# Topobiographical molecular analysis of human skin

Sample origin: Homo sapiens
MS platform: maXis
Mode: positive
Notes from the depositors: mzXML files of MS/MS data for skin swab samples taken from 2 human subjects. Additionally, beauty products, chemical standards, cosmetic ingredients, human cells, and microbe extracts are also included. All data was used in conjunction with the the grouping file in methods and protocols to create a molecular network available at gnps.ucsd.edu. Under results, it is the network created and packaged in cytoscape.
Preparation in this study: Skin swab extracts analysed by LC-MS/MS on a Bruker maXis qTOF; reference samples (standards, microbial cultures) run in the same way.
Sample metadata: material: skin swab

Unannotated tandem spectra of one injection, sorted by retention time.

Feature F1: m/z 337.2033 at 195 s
big peaks, over 50%:
173.054 177.132 185.132 193.088 207.096 215.060 256.084 276.724 285.187 335.176

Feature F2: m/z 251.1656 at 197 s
big peaks, over 50%:
233.154 247.091 249.147
mid-size peaks, 15 to 50%:
125.094 159.119 176.114 180.962 183.065 199.076 249.242

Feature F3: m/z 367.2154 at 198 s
big peaks, over 50%:
365.135
mid-size peaks, 15 to 50%:
251.125 309.165 365.192 365.228
small peaks, up to 15%:
167.067 195.098 252.131 293.126 310.172

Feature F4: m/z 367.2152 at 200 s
big peaks, over 50%:
365.135
mid-size peaks, 15 to 50%:
365.195
small peaks, up to 15%:
115.051 249.993 251.126 258.169 309.166 316.077 339.118 349.197

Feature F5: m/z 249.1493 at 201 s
big peaks, over 50%:
115.059 117.073 220.089 227.114
mid-size peaks, 15 to 50%:
160.050 165.126 204.069 215.141 226.123 241.074

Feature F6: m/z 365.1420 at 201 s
big peaks, over 50%:
251.129 363.210
mid-size peaks, 15 to 50%:
155.069 159.079 265.135 291.153 301.171 309.168 321.105 363.170

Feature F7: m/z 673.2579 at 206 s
big peaks, over 50%:
151.039 181.049 313.093
mid-size peaks, 15 to 50%:
153.054 314.096 343.103
small peaks, up to 15%:
125.058 170.056 199.062 670.645

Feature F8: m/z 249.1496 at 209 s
big peaks, over 50%:
249.146
small peaks, up to 15%:
95.086 174.076 176.056 191.062 196.055 196.097 207.139 215.094 221.110

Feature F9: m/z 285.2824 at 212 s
big peaks, over 50%:
107.049
mid-size peaks, 15 to 50%:
108.055 189.128
small peaks, up to 15%:
133.064 136.083 158.996 167.140 215.162 250.154 255.055

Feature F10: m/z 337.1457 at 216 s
big peaks, over 50%:
179.069 218.908 280.995 335.184
mid-size peaks, 15 to 50%:
151.063 193.117 229.116 230.120 265.148 283.078

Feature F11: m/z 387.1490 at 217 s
big peaks, over 50%:
337.107 369.131
mid-size peaks, 15 to 50%:
205.066 277.086 291.101 305.085 319.097 351.121 357.135 370.136

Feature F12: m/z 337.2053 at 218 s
big peaks, over 50%:
105.071 127.077 138.106 175.079 187.150 265.129 301.226 319.999 335.179 335.218

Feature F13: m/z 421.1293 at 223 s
big peaks, over 50%:
222.056
mid-size peaks, 15 to 50%:
240.067
small peaks, up to 15%:
205.085 213.078 223.061 223.095 224.056 235.086 319.081 365.132

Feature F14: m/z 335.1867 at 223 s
big peaks, over 50%:
135.039 150.062 151.041 151.077 245.043 246.062 260.163 273.106 306.055 317.208

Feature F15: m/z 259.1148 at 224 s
big peaks, over 50%:
200.073 237.059 246.065
mid-size peaks, 15 to 50%:
91.055 155.018 201.079 247.065
small peaks, up to 15%:
208.145 230.995 253.074

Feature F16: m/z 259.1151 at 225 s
big peaks, over 50%:
155.015 200.074 237.059
mid-size peaks, 15 to 50%:
91.056 156.020 228.055 246.063
small peaks, up to 15%:
201.080 229.052 257.036

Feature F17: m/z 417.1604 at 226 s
big peaks, over 50%:
200.074 222.055
mid-size peaks, 15 to 50%:
91.053 191.071
small peaks, up to 15%:
155.017 201.078 217.093 237.054 240.068 328.084

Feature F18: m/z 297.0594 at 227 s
big peaks, over 50%:
297.056
mid-size peaks, 15 to 50%:
158.976 200.984
small peaks, up to 15%:
160.974 176.040 209.116 210.129 255.014 257.003 257.245

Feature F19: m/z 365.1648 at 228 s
big peaks, over 50%:
120.043 183.100 193.011 206.090 211.026 227.180 243.063 249.208 329.128 363.214

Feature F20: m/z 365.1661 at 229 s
big peaks, over 50%:
363.210
mid-size peaks, 15 to 50%:
105.032 167.068 175.011 193.011 207.111 271.070 305.170 305.267 363.185

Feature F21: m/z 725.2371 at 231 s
big peaks, over 50%:
389.086 419.132
mid-size peaks, 15 to 50%:
390.092 725.228
small peaks, up to 15%:
103.055 191.073 291.170 371.072 420.144 430.239

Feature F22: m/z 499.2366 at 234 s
big peaks, over 50%:
261.109
mid-size peaks, 15 to 50%:
262.115
small peaks, up to 15%:
150.062 215.106 235.169 259.097 263.120 379.680 443.285 495.342

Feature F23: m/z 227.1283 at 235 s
big peaks, over 50%:
227.125
small peaks, up to 15%:
113.062 127.076 143.997 145.934 149.062 150.945 173.135 225.045 225.146

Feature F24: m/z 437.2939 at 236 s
big peaks, over 50%:
227.125 233.080 435.269
mid-size peaks, 15 to 50%:
169.099 220.077 221.125 243.153 266.117 368.159 435.229

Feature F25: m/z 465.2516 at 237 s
big peaks, over 50%:
227.126 261.111
mid-size peaks, 15 to 50%:
121.035 262.114
small peaks, up to 15%:
121.062 168.102 251.126 263.115 382.284 403.156

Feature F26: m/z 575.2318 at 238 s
big peaks, over 50%:
337.103
mid-size peaks, 15 to 50%:
261.109 358.090
small peaks, up to 15%:
91.058 197.011 242.007 244.083 291.160 359.098 427.213

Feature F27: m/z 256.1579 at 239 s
big peaks, over 50%:
163.076
mid-size peaks, 15 to 50%:
105.034
small peaks, up to 15%:
164.079

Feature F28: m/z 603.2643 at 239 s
big peaks, over 50%:
365.137
mid-size peaks, 15 to 50%:
366.138
small peaks, up to 15%:
106.041 216.078 223.071 261.037 261.112 321.124 363.226 387.746

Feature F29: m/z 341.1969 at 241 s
big peaks, over 50%:
341.193
mid-size peaks, 15 to 50%:
105.033 163.076
small peaks, up to 15%:
195.096 223.127 225.151 291.199 309.206 323.081 327.077

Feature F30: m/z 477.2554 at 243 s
big peaks, over 50%:
105.034 163.075 239.128
mid-size peaks, 15 to 50%:
117.092 164.076 240.131
small peaks, up to 15%:
106.035 119.084 123.045 261.111

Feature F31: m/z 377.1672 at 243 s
big peaks, over 50%:
258.101
small peaks, up to 15%:
105.035 179.001 197.013 215.023 237.039 277.075 295.086 313.100 375.189

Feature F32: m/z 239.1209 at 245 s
big peaks, over 50%:
105.034 163.076
small peaks, up to 15%:
106.039 111.041 117.092 164.080 184.097 196.085 236.940 237.109

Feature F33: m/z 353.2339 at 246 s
big peaks, over 50%:
353.230
mid-size peaks, 15 to 50%:
351.216
small peaks, up to 15%:
132.085 151.115 263.199 265.106 275.167 290.049 296.151 308.083

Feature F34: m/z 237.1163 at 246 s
big peaks, over 50%:
105.034 163.075
mid-size peaks, 15 to 50%:
164.077
small peaks, up to 15%:
117.092 118.095 157.126 183.028 206.816 213.058 223.155

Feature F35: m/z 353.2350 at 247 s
big peaks, over 50%:
351.214
mid-size peaks, 15 to 50%:
122.075 123.081 127.072 139.146 147.075 237.029 252.088 306.943 312.127

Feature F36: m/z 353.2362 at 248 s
big peaks, over 50%:
353.231
mid-size peaks, 15 to 50%:
351.218
small peaks, up to 15%:
95.052 175.111 193.159 197.131 203.065 275.173 336.221 351.163

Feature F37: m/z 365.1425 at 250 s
big peaks, over 50%:
365.137
small peaks, up to 15%:
167.099 192.061 243.096 265.147 289.179 293.205 303.193 346.143 363.212

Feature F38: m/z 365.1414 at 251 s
big peaks, over 50%:
105.032 135.109 149.017 195.101 251.126 261.026 261.088 299.070 345.219 363.217

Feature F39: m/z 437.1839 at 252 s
big peaks, over 50%:
377.161 378.161 435.233 435.268
mid-size peaks, 15 to 50%:
133.025 133.108 231.101 235.131 295.149 399.055

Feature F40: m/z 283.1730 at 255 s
big peaks, over 50%:
107.049
mid-size peaks, 15 to 50%:
133.067 283.169
small peaks, up to 15%:
108.049 147.079 154.083 189.129 195.046 266.140 281.205

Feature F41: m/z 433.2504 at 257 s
big peaks, over 50%:
227.128 245.138 415.232
mid-size peaks, 15 to 50%:
228.132 397.222 416.235 433.253
small peaks, up to 15%:
171.100 189.112 246.143

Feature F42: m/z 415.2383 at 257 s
big peaks, over 50%:
227.127
mid-size peaks, 15 to 50%:
107.087 125.096 171.101 177.132 209.130 354.101 397.229
small peaks, up to 15%:
118.082 392.151

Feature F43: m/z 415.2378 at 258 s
big peaks, over 50%:
415.233
mid-size peaks, 15 to 50%:
189.113 227.130 397.228
small peaks, up to 15%:
125.099 134.039 171.100 209.116 228.130 398.230

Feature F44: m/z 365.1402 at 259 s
big peaks, over 50%:
365.135
mid-size peaks, 15 to 50%:
363.207
small peaks, up to 15%:
183.071 201.077 292.165 313.098 339.353 340.801 345.192 346.840

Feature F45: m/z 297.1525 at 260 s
big peaks, over 50%:
107.049
small peaks, up to 15%:
108.053 109.058 132.089 133.066 134.072 257.244 274.087 275.264 277.218

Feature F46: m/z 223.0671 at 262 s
big peaks, over 50%:
119.086 133.011 137.099 204.143 207.032 209.010 221.116
mid-size peaks, 15 to 50%:
107.051 123.114 176.970

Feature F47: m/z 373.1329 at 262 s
big peaks, over 50%:
373.128
small peaks, up to 15%:
153.018 227.126 251.062 268.073 296.060 297.083 311.055 313.070 341.070

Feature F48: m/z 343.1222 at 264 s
big peaks, over 50%:
163.076
mid-size peaks, 15 to 50%:
105.032 154.021 164.079 175.108 211.128 285.075 327.078 328.083 341.266

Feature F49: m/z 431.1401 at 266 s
big peaks, over 50%:
287.055 299.240 329.062 340.059 341.071 357.069 371.038 397.266 401.084 429.256

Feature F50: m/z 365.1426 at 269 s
big peaks, over 50%:
363.174 363.212 363.250
mid-size peaks, 15 to 50%:
123.083 143.104 175.110 241.207 243.103 263.135 347.132

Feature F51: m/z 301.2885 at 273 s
big peaks, over 50%:
240.232
mid-size peaks, 15 to 50%:
241.235 301.285
small peaks, up to 15%:
91.050 109.122 153.090 226.964 251.221 265.174 284.214

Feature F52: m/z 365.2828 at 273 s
big peaks, over 50%:
262.214
mid-size peaks, 15 to 50%:
126.054 131.081 181.129 240.223 307.277 325.173 362.770 363.213 363.248

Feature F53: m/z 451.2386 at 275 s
big peaks, over 50%:
451.232
mid-size peaks, 15 to 50%:
193.013 365.158
small peaks, up to 15%:
103.021 175.003 233.085 261.070 279.085 395.224 449.258

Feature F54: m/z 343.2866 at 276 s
big peaks, over 50%:
240.231
mid-size peaks, 15 to 50%:
163.075 241.237
small peaks, up to 15%:
105.034 138.092 164.077 226.081 231.080 263.196 327.078

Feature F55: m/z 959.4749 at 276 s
big peaks, over 50%:
491.226
mid-size peaks, 15 to 50%:
492.231
small peaks, up to 15%:
105.069 145.099 247.129 363.247 493.230 556.893 559.317 777.327

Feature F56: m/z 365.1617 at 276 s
big peaks, over 50%:
103.017 123.081 163.086 193.060 213.134 239.106 243.109 293.853 306.160 331.151

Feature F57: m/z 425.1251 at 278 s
big peaks, over 50%:
425.119
small peaks, up to 15%:
213.079 227.163 285.079 317.248 396.038 410.101 411.097 415.185 423.232

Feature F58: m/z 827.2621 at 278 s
big peaks, over 50%:
425.121
mid-size peaks, 15 to 50%:
395.073 426.122
small peaks, up to 15%:
173.130 203.104 301.188 396.080 427.126 610.543 827.257

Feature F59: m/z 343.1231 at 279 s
big peaks, over 50%:
343.119
mid-size peaks, 15 to 50%:
153.020
small peaks, up to 15%:
105.035 163.075 240.234 253.090 285.077 309.072 313.074 327.077

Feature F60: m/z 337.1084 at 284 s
big peaks, over 50%:
335.179 335.221
mid-size peaks, 15 to 50%:
111.114 139.078 151.100 276.078 287.127 291.194 319.222 325.671
